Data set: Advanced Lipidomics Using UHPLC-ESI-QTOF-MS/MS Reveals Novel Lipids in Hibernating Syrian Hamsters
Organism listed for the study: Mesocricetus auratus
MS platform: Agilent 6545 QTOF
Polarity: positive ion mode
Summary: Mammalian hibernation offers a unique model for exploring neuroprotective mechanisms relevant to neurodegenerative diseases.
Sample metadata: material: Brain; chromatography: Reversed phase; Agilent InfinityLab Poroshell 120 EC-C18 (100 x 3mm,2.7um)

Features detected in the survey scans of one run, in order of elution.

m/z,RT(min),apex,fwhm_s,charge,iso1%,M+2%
880.648,5.90,1.3e3,7,1,72,-
860.601,5.90,4.5e2,19,-,-,-
840.654,5.91,4.7e2,7,-,-,-
800.579,5.92,9.9e2,10,-,-,-
731.556,5.92,7.4e2,6,1,60,-
520.333,5.92,5.1e2,86,-,-,-
435.265,5.92,4.5e2,19,-,-,-
675.543,5.93,2.1e3,5,1,47,-
698.522,5.93,6.2e2,6,-,-,-
612.556,5.93,5.1e2,27,-,-,-
241.004,5.94,6.4e2,4,-,-,-
742.538,5.96,5.6e2,9,-,-,-
425.365,5.97,4.9e2,69,-,-,-
100.076,5.98,5.0e2,4,-,-,-
513.419,5.99,4.5e2,12,-,-,-
164.924,6.02,4.6e2,4,-,-,-
182.165,6.02,4.6e2,9,-,-,-
859.531,6.03,6.8e2,5,1,51,-
881.514,6.03,8.6e2,5,1,56,-
127.123,6.04,1.5e3,239,-,-,-
391.351,6.04,4.8e2,53,-,-,-
845.673,6.05,6.9e2,8,1,61,-
516.426,6.06,7.3e2,26,-,-,-
198.993,6.06,5.4e2,10,-,-,-
340.393,6.06,5.2e2,22,-,-,-
549.488,6.07,4.6e2,8,-,-,-
566.524,6.08,4.5e2,4,-,-,-
799.564,6.11,5.1e2,8,-,-,-
167.154,6.11,5.1e2,8,-,-,-
188.968,6.12,5.3e2,8,-,-,-
798.562,6.13,9.1e2,6,-,-,-
151.096,6.13,4.9e2,36,-,-,-
532.411,6.13,4.9e2,28,-,-,-
826.592,6.14,6.7e2,15,-,-,-
557.450,6.15,8.0e2,18,-,-,-
793.579,6.15,5.6e2,14,-,-,-
606.459,6.16,6.0e2,22,-,-,-
182.165,6.16,4.5e2,8,-,-,-
701.559,6.17,1.2e3,6,1,53,-
517.428,6.17,4.4e2,4,-,-,-
564.429,6.19,7.4e2,27,-,-,-
605.455,6.19,1.7e3,19,-,-,-
1568.864,6.20,1.9e3,6,1,91,-
1546.882,6.20,1.7e3,5,-,-,-
900.723,6.20,6.7e2,6,1,79,-
900.892,6.20,5.4e2,7,-,-,-
409.321,6.20,7.8e2,5,-,-,-
429.289,6.20,4.5e2,23,-,-,-
864.653,6.21,1.3e3,5,1,54,-
830.626,6.21,5.8e2,11,-,-,-
790.248,6.21,5.4e2,6,-,-,-
901.394,6.21,5.4e2,6,3,97,-
1590.845,6.21,4.8e2,7,1,94,-
1547.885,6.22,1.4e3,5,1,56,26
590.464,6.22,1.9e3,22,-,-,-
1570.869,6.22,7.0e2,6,1,55,-
443.305,6.22,5.5e2,10,-,-,-
831.274,6.22,4.8e2,5,1,78,82
423.336,6.23,6.5e2,12,-,-,-
531.407,6.24,1.4e3,26,-,-,-
429.376,6.24,4.6e2,7,-,-,-
366.139,6.24,4.5e2,5,-,-,-
105.029,6.24,7.4e2,4,-,-,-
731.556,6.24,5.6e2,11,1,70,-
591.464,6.24,5.3e2,23,-,-,-
167.154,6.25,4.6e2,3,-,-,-
402.357,6.25,1.7e3,242,-,-,-
513.419,6.25,4.7e2,11,-,-,-
553.389,6.26,5.0e2,17,-,-,-
140.126,6.26,4.6e2,6,-,-,-
167.154,6.29,4.7e2,20,-,-,-
665.546,6.29,4.8e2,7,-,-,-
213.009,6.30,4.7e2,4,-,-,-
924.269,6.30,1.4e3,5,1,83,74
198.993,6.31,4.7e2,10,-,-,-
965.295,6.31,2.0e3,5,1,82,81
808.512,6.31,6.3e2,14,-,-,-
441.384,6.33,1.5e3,5,1,39,-
385.343,6.33,7.4e2,6,-,-,-
569.384,6.33,4.4e2,7,-,-,-
367.336,6.34,8.8e2,12,-,-,-
340.393,6.34,5.5e2,34,-,-,-
564.359,6.34,4.5e2,6,-,-,-
112.112,6.37,4.9e2,5,-,-,-
170.154,6.38,2.0e3,175,-,-,-
767.582,6.38,8.9e2,5,-,-,-
862.638,6.38,5.2e2,9,-,-,-
868.519,6.39,1.1e3,5,1,48,-
495.568,6.39,4.6e2,18,-,-,-
760.549,6.40,7.9e2,6,1,44,-
766.579,6.40,2.0e3,5,-,-,-
727.590,6.40,1.0e3,6,1,46,-
840.656,6.40,5.2e2,6,-,-,-
766.537,6.41,5.3e2,11,-,-,-
722.588,6.44,8.8e2,4,-,-,-
443.305,6.44,4.6e2,5,-,-,-
805.612,6.44,5.6e2,7,-,-,-
198.185,6.45,8.7e2,3,-,-,-
966.982,6.45,4.5e2,6,-,-,-
721.585,6.46,1.6e3,6,-,-,-
